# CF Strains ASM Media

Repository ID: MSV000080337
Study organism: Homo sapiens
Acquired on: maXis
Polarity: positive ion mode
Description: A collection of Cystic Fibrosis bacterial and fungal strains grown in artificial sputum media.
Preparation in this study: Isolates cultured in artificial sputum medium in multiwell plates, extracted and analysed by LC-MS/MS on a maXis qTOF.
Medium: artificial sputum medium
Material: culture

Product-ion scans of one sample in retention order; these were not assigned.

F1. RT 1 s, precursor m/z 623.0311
BEGIN PEAKS
m/z 206.9704; RelativeIntensity 145,
m/z 248.9790; RelativeIntensity 149,
m/z 331.9526; RelativeIntensity 127,
m/z 393.9678; RelativeIntensity 291,
m/z 415.9704; RelativeIntensity 308,
m/z 475.9932; RelativeIntensity 255,
m/z 477.9834; RelativeIntensity 241,
m/z 540.0069; RelativeIntensity 921,
m/z 558.0248; RelativeIntensity 161,
m/z 623.0344; RelativeIntensity 999
END PEAKS

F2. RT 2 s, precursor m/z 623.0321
BEGIN PEAKS
m/z 331.9536; RelativeIntensity 193,
m/z 393.9714; RelativeIntensity 145,
m/z 413.9796; RelativeIntensity 253,
m/z 455.9943; RelativeIntensity 115,
m/z 457.9928; RelativeIntensity 145,
m/z 475.9882; RelativeIntensity 282,
m/z 477.9951; RelativeIntensity 280,
m/z 540.0112; RelativeIntensity 999,
m/z 558.0198; RelativeIntensity 414,
m/z 623.0319; RelativeIntensity 982
END PEAKS

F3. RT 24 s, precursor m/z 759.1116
BEGIN PEAKS
m/z 121.0651; RelativeIntensity 550,
m/z 122.0744; RelativeIntensity 64,
m/z 138.0909; RelativeIntensity 379,
m/z 139.0938; RelativeIntensity 72,
m/z 175.0004; RelativeIntensity 97,
m/z 302.6979; RelativeIntensity 73,
m/z 622.0271; RelativeIntensity 999,
m/z 622.2212; RelativeIntensity 77,
m/z 623.0318; RelativeIntensity 312,
m/z 624.0435; RelativeIntensity 81
END PEAKS

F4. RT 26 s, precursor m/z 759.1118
BEGIN PEAKS
m/z 76.8822; RelativeIntensity 50,
m/z 121.0649; RelativeIntensity 477,
m/z 122.0686; RelativeIntensity 65,
m/z 138.0917; RelativeIntensity 336,
m/z 182.0862; RelativeIntensity 47,
m/z 228.9203; RelativeIntensity 68,
m/z 228.9516; RelativeIntensity 34,
m/z 374.8292; RelativeIntensity 45,
m/z 622.0305; RelativeIntensity 999,
m/z 623.0287; RelativeIntensity 150
END PEAKS

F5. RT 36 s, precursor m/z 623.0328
BEGIN PEAKS
m/z 245.9419; RelativeIntensity 119,
m/z 274.9451; RelativeIntensity 127,
m/z 331.9539; RelativeIntensity 142,
m/z 374.1755; RelativeIntensity 119,
m/z 415.9713; RelativeIntensity 268,
m/z 455.9861; RelativeIntensity 169,
m/z 477.9846; RelativeIntensity 236,
m/z 540.0024; RelativeIntensity 639,
m/z 558.0158; RelativeIntensity 277,
m/z 623.0289; RelativeIntensity 999
END PEAKS

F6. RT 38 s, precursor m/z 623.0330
BEGIN PEAKS
m/z 246.9561; RelativeIntensity 136,
m/z 329.9571; RelativeIntensity 198,
m/z 393.9734; RelativeIntensity 271,
m/z 455.9944; RelativeIntensity 256,
m/z 475.9869; RelativeIntensity 211,
m/z 477.9949; RelativeIntensity 306,
m/z 540.0093; RelativeIntensity 999,
m/z 558.0137; RelativeIntensity 288,
m/z 602.9968; RelativeIntensity 151,
m/z 623.0302; RelativeIntensity 932
END PEAKS

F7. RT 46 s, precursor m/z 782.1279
BEGIN PEAKS
m/z 143.0731; RelativeIntensity 70,
m/z 144.0812; RelativeIntensity 999,
m/z 145.0833; RelativeIntensity 157,
m/z 146.0909; RelativeIntensity 63,
m/z 161.1078; RelativeIntensity 372,
m/z 162.1113; RelativeIntensity 60,
m/z 532.8163; RelativeIntensity 69,
m/z 622.0263; RelativeIntensity 324,
m/z 622.1351; RelativeIntensity 50,
m/z 624.0267; RelativeIntensity 61
END PEAKS

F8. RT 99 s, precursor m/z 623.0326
BEGIN PEAKS
m/z 125.9905; RelativeIntensity 240,
m/z 331.9586; RelativeIntensity 238,
m/z 393.9759; RelativeIntensity 390,
m/z 455.9856; RelativeIntensity 341,
m/z 456.0206; RelativeIntensity 238,
m/z 475.9911; RelativeIntensity 313,
m/z 477.9897; RelativeIntensity 965,
m/z 540.0045; RelativeIntensity 633,
m/z 558.0199; RelativeIntensity 474,
m/z 623.0310; RelativeIntensity 999
END PEAKS

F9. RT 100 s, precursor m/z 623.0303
BEGIN PEAKS
m/z 125.9904; RelativeIntensity 184,
m/z 292.9300; RelativeIntensity 199,
m/z 413.9942; RelativeIntensity 180,
m/z 415.9759; RelativeIntensity 255,
m/z 455.9866; RelativeIntensity 367,
m/z 475.9908; RelativeIntensity 312,
m/z 477.9890; RelativeIntensity 335,
m/z 540.0057; RelativeIntensity 999,
m/z 558.0149; RelativeIntensity 222,
m/z 623.0313; RelativeIntensity 709
END PEAKS

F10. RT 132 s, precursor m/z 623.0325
BEGIN PEAKS
m/z 331.9573; RelativeIntensity 221,
m/z 393.9695; RelativeIntensity 349,
m/z 413.9785; RelativeIntensity 248,
m/z 415.9737; RelativeIntensity 344,
m/z 476.0016; RelativeIntensity 276,
m/z 477.9955; RelativeIntensity 270,
m/z 540.0057; RelativeIntensity 999,
m/z 541.0077; RelativeIntensity 311,
m/z 558.0185; RelativeIntensity 262,
m/z 623.0301; RelativeIntensity 947
END PEAKS

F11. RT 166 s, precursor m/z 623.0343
BEGIN PEAKS
m/z 125.9929; RelativeIntensity 238,
m/z 329.9606; RelativeIntensity 246,
m/z 331.9527; RelativeIntensity 291,
m/z 415.9834; RelativeIntensity 299,
m/z 455.9905; RelativeIntensity 414,
m/z 475.9947; RelativeIntensity 291,
m/z 477.9936; RelativeIntensity 252,
m/z 540.0092; RelativeIntensity 921,
m/z 558.0126; RelativeIntensity 437,
m/z 623.0295; RelativeIntensity 999
END PEAKS

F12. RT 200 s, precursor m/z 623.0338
BEGIN PEAKS
m/z 168.0004; RelativeIntensity 192,
m/z 287.9456; RelativeIntensity 275,
m/z 290.9340; RelativeIntensity 182,
m/z 331.9478; RelativeIntensity 388,
m/z 393.9677; RelativeIntensity 238,
m/z 415.9707; RelativeIntensity 258,
m/z 477.9908; RelativeIntensity 510,
m/z 540.0071; RelativeIntensity 994,
m/z 558.0110; RelativeIntensity 293,
m/z 623.0275; RelativeIntensity 999
END PEAKS

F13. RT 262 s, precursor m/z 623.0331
BEGIN PEAKS
m/z 290.9291; RelativeIntensity 263,
m/z 393.9761; RelativeIntensity 297,
m/z 415.9716; RelativeIntensity 305,
m/z 416.9550; RelativeIntensity 249,
m/z 455.9764; RelativeIntensity 479,
m/z 475.9856; RelativeIntensity 336,
m/z 477.9882; RelativeIntensity 350,
m/z 540.0059; RelativeIntensity 999,
m/z 558.0159; RelativeIntensity 462,
m/z 623.0335; RelativeIntensity 862
END PEAKS

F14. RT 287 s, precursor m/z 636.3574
BEGIN PEAKS
m/z 127.1123; RelativeIntensity 128,
m/z 149.1346; RelativeIntensity 139,
m/z 151.0024; RelativeIntensity 133,
m/z 151.1431; RelativeIntensity 135,
m/z 243.1841; RelativeIntensity 143,
m/z 263.2391; RelativeIntensity 170,
m/z 338.2676; RelativeIntensity 999,
m/z 339.2726; RelativeIntensity 254,
m/z 354.2705; RelativeIntensity 170,
m/z 541.3424; RelativeIntensity 130
END PEAKS

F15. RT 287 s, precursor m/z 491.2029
BEGIN PEAKS
m/z 102.0260; RelativeIntensity 100,
m/z 135.0450; RelativeIntensity 127,
m/z 167.1174; RelativeIntensity 100,
m/z 174.1120; RelativeIntensity 98,
m/z 180.0397; RelativeIntensity 111,
m/z 224.0647; RelativeIntensity 113,
m/z 229.1326; RelativeIntensity 999,
m/z 230.1339; RelativeIntensity 197,
m/z 342.1678; RelativeIntensity 111,
m/z 381.0388; RelativeIntensity 98
END PEAKS

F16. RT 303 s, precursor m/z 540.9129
BEGIN PEAKS
m/z 153.0012; RelativeIntensity 205,
m/z 210.0664; RelativeIntensity 280,
m/z 352.9484; RelativeIntensity 673,
m/z 354.9442; RelativeIntensity 799,
m/z 379.0329; RelativeIntensity 999,
m/z 380.0379; RelativeIntensity 237,
m/z 381.0298; RelativeIntensity 612,
m/z 382.0325; RelativeIntensity 330,
m/z 538.9158; RelativeIntensity 209,
m/z 540.9166; RelativeIntensity 527
END PEAKS

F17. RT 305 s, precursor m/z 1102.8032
BEGIN PEAKS
m/z 459.2585; RelativeIntensity 107,
m/z 541.9209; RelativeIntensity 118,
m/z 544.1164; RelativeIntensity 118,
m/z 545.0024; RelativeIntensity 109,
m/z 553.3408; RelativeIntensity 103,
m/z 560.8971; RelativeIntensity 451,
m/z 562.8923; RelativeIntensity 999,
m/z 563.9005; RelativeIntensity 372,
m/z 564.8917; RelativeIntensity 229,
m/z 565.9047; RelativeIntensity 195
END PEAKS

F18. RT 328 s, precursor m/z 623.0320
BEGIN PEAKS
m/z 274.9369; RelativeIntensity 318,
m/z 331.9493; RelativeIntensity 344,
m/z 351.9558; RelativeIntensity 348,
m/z 393.9717; RelativeIntensity 303,
m/z 409.1618; RelativeIntensity 318,
m/z 455.9947; RelativeIntensity 418,
m/z 477.9905; RelativeIntensity 847,
m/z 540.0059; RelativeIntensity 762,
m/z 558.0181; RelativeIntensity 370,
m/z 623.0370; RelativeIntensity 999
END PEAKS

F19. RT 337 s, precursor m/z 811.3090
BEGIN PEAKS
m/z 177.0915; RelativeIntensity 42,
m/z 184.0765; RelativeIntensity 28,
m/z 328.0573; RelativeIntensity 28,
m/z 330.7885; RelativeIntensity 29,
m/z 403.1226; RelativeIntensity 36,
m/z 409.1640; RelativeIntensity 98,
m/z 410.1683; RelativeIntensity 32,
m/z 425.1371; RelativeIntensity 999,
m/z 426.1398; RelativeIntensity 241,
m/z 427.1403; RelativeIntensity 180
END PEAKS

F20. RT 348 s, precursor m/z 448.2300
BEGIN PEAKS
m/z 92.0560; RelativeIntensity 110,
m/z 104.1085; RelativeIntensity 139,
m/z 133.0646; RelativeIntensity 999,
m/z 134.0695; RelativeIntensity 158,
m/z 134.9502; RelativeIntensity 117,
m/z 151.0755; RelativeIntensity 234,
m/z 194.0766; RelativeIntensity 117,
m/z 248.8050; RelativeIntensity 115,
m/z 279.1849; RelativeIntensity 117,
m/z 297.1316; RelativeIntensity 270
END PEAKS

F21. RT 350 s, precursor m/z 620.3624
BEGIN PEAKS
m/z 247.2400; RelativeIntensity 740,
m/z 265.2492; RelativeIntensity 369,
m/z 340.2827; RelativeIntensity 999,
m/z 341.2892; RelativeIntensity 422,
m/z 391.9693; RelativeIntensity 321,
m/z 457.9984; RelativeIntensity 312,
m/z 477.9966; RelativeIntensity 357,
m/z 540.0112; RelativeIntensity 818,
m/z 541.0187; RelativeIntensity 306,
m/z 558.0217; RelativeIntensity 904
END PEAKS

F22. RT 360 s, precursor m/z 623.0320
BEGIN PEAKS
m/z 310.9921; RelativeIntensity 324,
m/z 331.9541; RelativeIntensity 333,
m/z 333.9500; RelativeIntensity 455,
m/z 413.9700; RelativeIntensity 305,
m/z 477.9915; RelativeIntensity 945,
m/z 540.0081; RelativeIntensity 999,
m/z 541.0201; RelativeIntensity 421,
m/z 558.0184; RelativeIntensity 506,
m/z 602.0360; RelativeIntensity 289,
m/z 623.0297; RelativeIntensity 675
END PEAKS

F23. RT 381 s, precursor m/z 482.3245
BEGIN PEAKS
m/z 111.1126; RelativeIntensity 134,
m/z 169.0813; RelativeIntensity 138,
m/z 176.0954; RelativeIntensity 143,
m/z 184.0739; RelativeIntensity 999,
m/z 202.1109; RelativeIntensity 134,
m/z 233.9582; RelativeIntensity 122,
m/z 287.1361; RelativeIntensity 129,
m/z 299.2527; RelativeIntensity 125,
m/z 314.0598; RelativeIntensity 122,
m/z 339.2729; RelativeIntensity 125
END PEAKS

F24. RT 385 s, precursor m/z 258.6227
BEGIN PEAKS
m/z 100.9926; RelativeIntensity 375,
m/z 131.0010; RelativeIntensity 224,
m/z 138.9258; RelativeIntensity 271,
m/z 147.0664; RelativeIntensity 237,
m/z 166.9762; RelativeIntensity 297,
m/z 175.0627; RelativeIntensity 999,
m/z 186.0613; RelativeIntensity 237,
m/z 188.0797; RelativeIntensity 504,
m/z 192.9579; RelativeIntensity 383,
m/z 210.9674; RelativeIntensity 323
END PEAKS

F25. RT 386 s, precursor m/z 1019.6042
BEGIN PEAKS
m/z 146.9821; RelativeIntensity 198,
m/z 184.0720; RelativeIntensity 766,
m/z 483.2519; RelativeIntensity 143,
m/z 496.3771; RelativeIntensity 100,
m/z 520.3402; RelativeIntensity 999,
m/z 521.3459; RelativeIntensity 355,
m/z 542.3225; RelativeIntensity 732,
m/z 542.4210; RelativeIntensity 126,
m/z 543.3250; RelativeIntensity 249,
m/z 544.3309; RelativeIntensity 103
END PEAKS

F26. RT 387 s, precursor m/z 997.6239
BEGIN PEAKS
m/z 146.9782; RelativeIntensity 120,
m/z 184.0738; RelativeIntensity 556,
m/z 463.3016; RelativeIntensity 122,
m/z 483.2408; RelativeIntensity 188,
m/z 500.2774; RelativeIntensity 179,
m/z 520.3408; RelativeIntensity 999,
m/z 521.3403; RelativeIntensity 293,
m/z 542.3222; RelativeIntensity 457,
m/z 543.3302; RelativeIntensity 122,
m/z 678.2255; RelativeIntensity 120
END PEAKS

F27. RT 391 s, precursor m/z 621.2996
BEGIN PEAKS
m/z 265.0026; RelativeIntensity 353,
m/z 283.0193; RelativeIntensity 999,
m/z 288.9979; RelativeIntensity 251,
m/z 339.2906; RelativeIntensity 571,
m/z 349.9608; RelativeIntensity 336,
m/z 475.9962; RelativeIntensity 300,
m/z 477.9979; RelativeIntensity 317,
m/z 522.2497; RelativeIntensity 268,
m/z 540.0052; RelativeIntensity 783,
m/z 558.0174; RelativeIntensity 327
END PEAKS

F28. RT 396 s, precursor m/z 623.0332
BEGIN PEAKS
m/z 339.2814; RelativeIntensity 266,
m/z 351.9629; RelativeIntensity 324,
m/z 393.9756; RelativeIntensity 291,
m/z 413.9742; RelativeIntensity 235,
m/z 455.9780; RelativeIntensity 230,
m/z 475.9880; RelativeIntensity 257,
m/z 477.9901; RelativeIntensity 495,
m/z 540.0161; RelativeIntensity 587,
m/z 558.0135; RelativeIntensity 191,
m/z 623.0259; RelativeIntensity 999
END PEAKS

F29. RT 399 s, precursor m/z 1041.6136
BEGIN PEAKS
m/z 127.0652; RelativeIntensity 141,
m/z 157.0289; RelativeIntensity 166,
m/z 339.2907; RelativeIntensity 203,
m/z 460.2735; RelativeIntensity 141,
m/z 511.1217; RelativeIntensity 178,
m/z 518.3229; RelativeIntensity 999,
m/z 519.3226; RelativeIntensity 189,
m/z 520.3407; RelativeIntensity 408,
m/z 567.3108; RelativeIntensity 157,
m/z 625.1117; RelativeIntensity 141
END PEAKS

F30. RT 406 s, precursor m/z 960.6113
BEGIN PEAKS
m/z 339.2893; RelativeIntensity 999,
m/z 340.2960; RelativeIntensity 196,
m/z 341.2973; RelativeIntensity 81,
m/z 480.3062; RelativeIntensity 406,
m/z 480.3961; RelativeIntensity 50,
m/z 481.3085; RelativeIntensity 161,
m/z 482.3064; RelativeIntensity 77,
m/z 483.7524; RelativeIntensity 51,
m/z 572.1511; RelativeIntensity 80,
m/z 576.2714; RelativeIntensity 50
END PEAKS

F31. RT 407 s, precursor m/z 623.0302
BEGIN PEAKS
m/z 205.1926; RelativeIntensity 253,
m/z 413.9856; RelativeIntensity 226,
m/z 415.9691; RelativeIntensity 288,
m/z 475.9919; RelativeIntensity 256,
m/z 477.9958; RelativeIntensity 305,
m/z 524.2705; RelativeIntensity 311,
m/z 540.0124; RelativeIntensity 999,
m/z 558.0156; RelativeIntensity 238,
m/z 621.4180; RelativeIntensity 382,
m/z 623.0297; RelativeIntensity 814
END PEAKS

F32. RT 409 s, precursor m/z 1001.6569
BEGIN PEAKS
m/z 86.0983; RelativeIntensity 62,
m/z 148.0999; RelativeIntensity 69,
m/z 184.0730; RelativeIntensity 435,
m/z 518.3375; RelativeIntensity 83,
m/z 522.3574; RelativeIntensity 999,
m/z 523.3571; RelativeIntensity 482,
m/z 524.3578; RelativeIntensity 213,
m/z 544.3301; RelativeIntensity 253,
m/z 544.3632; RelativeIntensity 71,
m/z 545.3384; RelativeIntensity 83
END PEAKS

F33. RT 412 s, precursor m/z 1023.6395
BEGIN PEAKS
m/z 208.9740; RelativeIntensity 135,
m/z 485.2703; RelativeIntensity 216,
m/z 496.4345; RelativeIntensity 149,
m/z 519.3248; RelativeIntensity 127,
m/z 522.2235; RelativeIntensity 155,
m/z 524.2658; RelativeIntensity 127,
m/z 527.1912; RelativeIntensity 144,
m/z 528.8905; RelativeIntensity 135,
m/z 544.3374; RelativeIntensity 999,
m/z 545.3374; RelativeIntensity 796
END PEAKS

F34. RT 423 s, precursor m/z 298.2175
BEGIN PEAKS
m/z 155.0746; RelativeIntensity 322,
m/z 159.0678; RelativeIntensity 999,
m/z 163.0337; RelativeIntensity 290,
m/z 167.0661; RelativeIntensity 279,
m/z 170.0534; RelativeIntensity 354,
m/z 173.0842; RelativeIntensity 263,
m/z 184.0761; RelativeIntensity 601,
m/z 185.0810; RelativeIntensity 628,
m/z 186.0884; RelativeIntensity 322,
m/z 228.0337; RelativeIntensity 274
END PEAKS

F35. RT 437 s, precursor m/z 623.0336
BEGIN PEAKS
m/z 50.0330; RelativeIntensity 231,
m/z 169.1045; RelativeIntensity 211,
m/z 242.9733; RelativeIntensity 271,
m/z 394.9738; RelativeIntensity 220,
m/z 413.9741; RelativeIntensity 214,
m/z 455.9824; RelativeIntensity 201,
m/z 475.9977; RelativeIntensity 287,
m/z 477.9883; RelativeIntensity 394,
m/z 540.0115; RelativeIntensity 999,
m/z 623.0327; RelativeIntensity 949
END PEAKS

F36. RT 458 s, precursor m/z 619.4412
BEGIN PEAKS
m/z 176.0401; RelativeIntensity 351,
m/z 184.0714; RelativeIntensity 371,
m/z 323.2542; RelativeIntensity 356,
m/z 350.3053; RelativeIntensity 417,
m/z 393.9729; RelativeIntensity 432,
m/z 414.9821; RelativeIntensity 336,
m/z 477.9871; RelativeIntensity 492,
m/z 494.1474; RelativeIntensity 351,
m/z 540.0051; RelativeIntensity 999,
m/z 619.4324; RelativeIntensity 949
END PEAKS

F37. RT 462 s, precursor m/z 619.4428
BEGIN PEAKS
m/z 125.0943; RelativeIntensity 482,
m/z 282.2691; RelativeIntensity 429,
m/z 291.3651; RelativeIntensity 442,
m/z 323.2855; RelativeIntensity 422,
m/z 393.9772; RelativeIntensity 630,
m/z 415.9772; RelativeIntensity 737,
m/z 475.9880; RelativeIntensity 965,
m/z 477.9823; RelativeIntensity 731,
m/z 540.0081; RelativeIntensity 999,
m/z 558.0095; RelativeIntensity 469
END PEAKS

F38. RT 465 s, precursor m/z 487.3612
BEGIN PEAKS
m/z 120.9671; RelativeIntensity 114,
m/z 144.0853; RelativeIntensity 102,
m/z 199.7647; RelativeIntensity 125,
m/z 271.2056; RelativeIntensity 112,
m/z 286.9041; RelativeIntensity 123,
m/z 293.2179; RelativeIntensity 141,
m/z 375.1642; RelativeIntensity 123,
m/z 395.1522; RelativeIntensity 104,
m/z 421.3236; RelativeIntensity 100,
m/z 487.3604; RelativeIntensity 999
END PEAKS

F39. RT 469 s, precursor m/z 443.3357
BEGIN PEAKS
m/z 103.0687; RelativeIntensity 120,
m/z 105.0335; RelativeIntensity 156,
m/z 279.1785; RelativeIntensity 112,
m/z 283.2596; RelativeIntensity 320,
m/z 340.3256; RelativeIntensity 272,
m/z 366.1472; RelativeIntensity 136,
m/z 403.2896; RelativeIntensity 118,
m/z 437.1492; RelativeIntensity 114,
m/z 441.3361; RelativeIntensity 128,
m/z 443.3338; RelativeIntensity 999
END PEAKS

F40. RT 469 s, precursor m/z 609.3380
BEGIN PEAKS
m/z 91.0632; RelativeIntensity 131,
m/z 97.0994; RelativeIntensity 123,
m/z 111.1189; RelativeIntensity 119,
m/z 125.0010; RelativeIntensity 113,
m/z 149.0472; RelativeIntensity 100,
m/z 299.1701; RelativeIntensity 117,
m/z 313.2852; RelativeIntensity 100,
m/z 467.3702; RelativeIntensity 154,
m/z 551.2478; RelativeIntensity 115,
m/z 609.3371; RelativeIntensity 999
END PEAKS

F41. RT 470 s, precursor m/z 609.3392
BEGIN PEAKS
m/z 154.1278; RelativeIntensity 71,
m/z 184.0728; RelativeIntensity 122,
m/z 221.1370; RelativeIntensity 83,
m/z 286.9875; RelativeIntensity 75,
m/z 311.2511; RelativeIntensity 71,
m/z 327.3008; RelativeIntensity 71,
m/z 374.1936; RelativeIntensity 76,
m/z 433.0935; RelativeIntensity 75,
m/z 459.3474; RelativeIntensity 85,
m/z 609.3354; RelativeIntensity 999
END PEAKS

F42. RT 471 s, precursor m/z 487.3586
BEGIN PEAKS
m/z 102.0921; RelativeIntensity 166,
m/z 111.0748; RelativeIntensity 147,
m/z 264.2188; RelativeIntensity 138,
m/z 303.9854; RelativeIntensity 133,
m/z 338.1493; RelativeIntensity 152,
m/z 338.3759; RelativeIntensity 136,
m/z 391.3276; RelativeIntensity 130,
m/z 447.2772; RelativeIntensity 174,
m/z 485.3485; RelativeIntensity 174,
m/z 487.3604; RelativeIntensity 999
END PEAKS

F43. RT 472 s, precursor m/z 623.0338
BEGIN PEAKS
m/z 125.9963; RelativeIntensity 279,
m/z 163.0818; RelativeIntensity 272,
m/z 415.9797; RelativeIntensity 375,
m/z 437.2820; RelativeIntensity 275,
m/z 455.9838; RelativeIntensity 323,
m/z 477.9865; RelativeIntensity 356,
m/z 478.9847; RelativeIntensity 309,
m/z 540.0050; RelativeIntensity 595,
m/z 558.0204; RelativeIntensity 404,
m/z 623.0305; RelativeIntensity 999
END PEAKS

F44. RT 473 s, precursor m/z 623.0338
BEGIN PEAKS
m/z 393.9771; RelativeIntensity 347,
m/z 413.9784; RelativeIntensity 280,
m/z 415.9692; RelativeIntensity 263,
m/z 455.9857; RelativeIntensity 413,
m/z 476.0012; RelativeIntensity 277,
m/z 540.0060; RelativeIntensity 848,
m/z 540.9954; RelativeIntensity 358,
m/z 558.0126; RelativeIntensity 266,
m/z 619.4404; RelativeIntensity 347,
m/z 623.0339; RelativeIntensity 999
END PEAKS

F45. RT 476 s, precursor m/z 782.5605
BEGIN PEAKS
m/z 86.0910; RelativeIntensity 112,
m/z 98.1030; RelativeIntensity 114,
m/z 146.9833; RelativeIntensity 210,
m/z 184.0735; RelativeIntensity 999,
m/z 193.0095; RelativeIntensity 165,
m/z 253.9521; RelativeIntensity 118,
m/z 365.4063; RelativeIntensity 118,
m/z 383.0518; RelativeIntensity 120,
m/z 723.5054; RelativeIntensity 134,
m/z 780.5551; RelativeIntensity 116
END PEAKS

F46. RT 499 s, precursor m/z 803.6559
BEGIN PEAKS
m/z 56.9783; RelativeIntensity 80,
m/z 61.0536; RelativeIntensity 83,
m/z 117.0937; RelativeIntensity 86,
m/z 166.1039; RelativeIntensity 77,
m/z 184.0725; RelativeIntensity 999,
m/z 184.1068; RelativeIntensity 98,
m/z 413.2707; RelativeIntensity 80,
m/z 661.6151; RelativeIntensity 100,
m/z 662.6114; RelativeIntensity 95,
m/z 803.6506; RelativeIntensity 108
END PEAKS

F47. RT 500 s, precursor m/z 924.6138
BEGIN PEAKS
m/z 96.0737; RelativeIntensity 145,
m/z 162.0743; RelativeIntensity 161,
m/z 173.0225; RelativeIntensity 143,
m/z 353.3145; RelativeIntensity 235,
m/z 589.5452; RelativeIntensity 172,
m/z 591.5350; RelativeIntensity 451,
m/z 592.5275; RelativeIntensity 168,
m/z 922.0084; RelativeIntensity 999,
m/z 922.1129; RelativeIntensity 217,
m/z 923.0096; RelativeIntensity 322
END PEAKS

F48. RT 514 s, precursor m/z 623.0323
BEGIN PEAKS
m/z 121.1035; RelativeIntensity 253,
m/z 159.0783; RelativeIntensity 227,
m/z 184.0752; RelativeIntensity 282,
m/z 206.9675; RelativeIntensity 227,
m/z 264.2728; RelativeIntensity 318,
m/z 368.3483; RelativeIntensity 234,
m/z 393.9701; RelativeIntensity 454,
m/z 485.3727; RelativeIntensity 230,
m/z 540.0074; RelativeIntensity 801,
m/z 623.0310; RelativeIntensity 999
END PEAKS

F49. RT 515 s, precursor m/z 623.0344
BEGIN PEAKS
m/z 121.1003; RelativeIntensity 225,
m/z 268.9966; RelativeIntensity 238,
m/z 276.7358; RelativeIntensity 253,
m/z 363.9101; RelativeIntensity 241,
m/z 368.3527; RelativeIntensity 222,
m/z 449.2049; RelativeIntensity 238,
m/z 477.9912; RelativeIntensity 350,
m/z 540.0057; RelativeIntensity 405,
m/z 558.0110; RelativeIntensity 411,
m/z 623.0317; RelativeIntensity 999
END PEAKS

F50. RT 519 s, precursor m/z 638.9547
BEGIN PEAKS
m/z 115.0848; RelativeIntensity 187,
m/z 175.1316; RelativeIntensity 168,
m/z 264.2697; RelativeIntensity 392,
m/z 331.2203; RelativeIntensity 168,
m/z 393.0829; RelativeIntensity 157,
m/z 393.0977; RelativeIntensity 272,
m/z 525.1730; RelativeIntensity 302,
m/z 581.2422; RelativeIntensity 999,
m/z 582.2495; RelativeIntensity 337,
m/z 637.3044; RelativeIntensity 888
END PEAKS

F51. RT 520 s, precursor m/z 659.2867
BEGIN PEAKS
m/z 83.0475; RelativeIntensity 68,
m/z 101.0586; RelativeIntensity 73,
m/z 184.0723; RelativeIntensity 116,
m/z 268.2934; RelativeIntensity 82,
m/z 424.0210; RelativeIntensity 72,
m/z 495.2617; RelativeIntensity 84,
m/z 515.3467; RelativeIntensity 74,
m/z 527.2098; RelativeIntensity 69,
m/z 584.2443; RelativeIntensity 130,
m/z 659.2855; RelativeIntensity 999
END PEAKS

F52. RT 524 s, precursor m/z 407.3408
BEGIN PEAKS
m/z 97.1052; RelativeIntensity 124,
m/z 124.9965; RelativeIntensity 100,
m/z 133.1024; RelativeIntensity 103,
m/z 166.0629; RelativeIntensity 117,
m/z 182.0805; RelativeIntensity 98,
m/z 184.0730; RelativeIntensity 171,
m/z 190.9656; RelativeIntensity 135,
m/z 264.2661; RelativeIntensity 100,
m/z 361.1927; RelativeIntensity 89,
m/z 407.3415; RelativeIntensity 999
END PEAKS

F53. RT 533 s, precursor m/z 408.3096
BEGIN PEAKS
m/z 86.1004; RelativeIntensity 567,
m/z 94.0267; RelativeIntensity 513,
m/z 135.0870; RelativeIntensity 531,
m/z 184.0748; RelativeIntensity 756,
m/z 185.0787; RelativeIntensity 522,
m/z 214.9506; RelativeIntensity 522,
m/z 233.0808; RelativeIntensity 540,
m/z 250.1739; RelativeIntensity 999,
m/z 266.2755; RelativeIntensity 558,
m/z 304.1702; RelativeIntensity 567
END PEAKS

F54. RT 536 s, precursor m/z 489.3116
BEGIN PEAKS
m/z 45.0618; RelativeIntensity 139,
m/z 100.0479; RelativeIntensity 111,
m/z 107.0540; RelativeIntensity 131,
m/z 219.1320; RelativeIntensity 135,
m/z 233.1501; RelativeIntensity 101,
m/z 277.2853; RelativeIntensity 117,
m/z 291.1890; RelativeIntensity 111,
m/z 342.3261; RelativeIntensity 107,
m/z 487.3607; RelativeIntensity 242,
m/z 489.3119; RelativeIntensity 999
END PEAKS

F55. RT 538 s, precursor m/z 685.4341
BEGIN PEAKS
m/z 123.1168; RelativeIntensity 120,
m/z 135.1236; RelativeIntensity 124,
m/z 181.0225; RelativeIntensity 147,
m/z 184.0721; RelativeIntensity 195,
m/z 241.1732; RelativeIntensity 183,
m/z 264.2997; RelativeIntensity 112,
m/z 333.1457; RelativeIntensity 144,
m/z 415.2409; RelativeIntensity 120,
m/z 430.2029; RelativeIntensity 120,
m/z 685.4330; RelativeIntensity 999
END PEAKS

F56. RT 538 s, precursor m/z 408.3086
BEGIN PEAKS
m/z 77.0390; RelativeIntensity 281,
m/z 109.8818; RelativeIntensity 175,
m/z 136.0726; RelativeIntensity 243,
m/z 164.1039; RelativeIntensity 287,
m/z 178.1165; RelativeIntensity 344,
m/z 192.1348; RelativeIntensity 216,
m/z 195.0874; RelativeIntensity 172,
m/z 206.1498; RelativeIntensity 197,
m/z 250.1764; RelativeIntensity 999,
m/z 276.1972; RelativeIntensity 180
END PEAKS

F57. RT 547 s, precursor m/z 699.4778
BEGIN PEAKS
m/z 117.0918; RelativeIntensity 251,
m/z 117.1113; RelativeIntensity 180,
m/z 184.0749; RelativeIntensity 999,
m/z 186.1258; RelativeIntensity 217,
m/z 203.1734; RelativeIntensity 187,
m/z 233.1750; RelativeIntensity 371,
m/z 272.7173; RelativeIntensity 180,
m/z 561.5385; RelativeIntensity 191,
m/z 604.5361; RelativeIntensity 157,
m/z 699.4698; RelativeIntensity 251
END PEAKS

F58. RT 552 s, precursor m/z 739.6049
BEGIN PEAKS
m/z 120.9679; RelativeIntensity 377,
m/z 125.0957; RelativeIntensity 195,
m/z 164.0094; RelativeIntensity 534,
m/z 184.0752; RelativeIntensity 611,
m/z 381.2991; RelativeIntensity 999,
m/z 382.3001; RelativeIntensity 507,
m/z 577.5191; RelativeIntensity 487,
m/z 599.4956; RelativeIntensity 421,
m/z 601.5079; RelativeIntensity 321,
m/z 601.5243; RelativeIntensity 315
END PEAKS

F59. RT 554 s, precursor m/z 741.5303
BEGIN PEAKS
m/z 120.9683; RelativeIntensity 180,
m/z 164.0092; RelativeIntensity 469,
m/z 184.0745; RelativeIntensity 195,
m/z 247.2369; RelativeIntensity 128,
m/z 381.3005; RelativeIntensity 255,
m/z 599.5035; RelativeIntensity 148,
m/z 601.5204; RelativeIntensity 303,
m/z 603.5341; RelativeIntensity 999,
m/z 604.5391; RelativeIntensity 253,
m/z 605.5424; RelativeIntensity 126
END PEAKS

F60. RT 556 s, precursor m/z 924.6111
BEGIN PEAKS
m/z 162.0774; RelativeIntensity 294,
m/z 260.1647; RelativeIntensity 145,
m/z 313.2711; RelativeIntensity 143,
m/z 590.5140; RelativeIntensity 319,
m/z 591.5350; RelativeIntensity 518,
m/z 592.5448; RelativeIntensity 156,
m/z 689.5065; RelativeIntensity 138,
m/z 922.0033; RelativeIntensity 999,
m/z 923.0185; RelativeIntensity 242,
m/z 924.6077; RelativeIntensity 150
END PEAKS
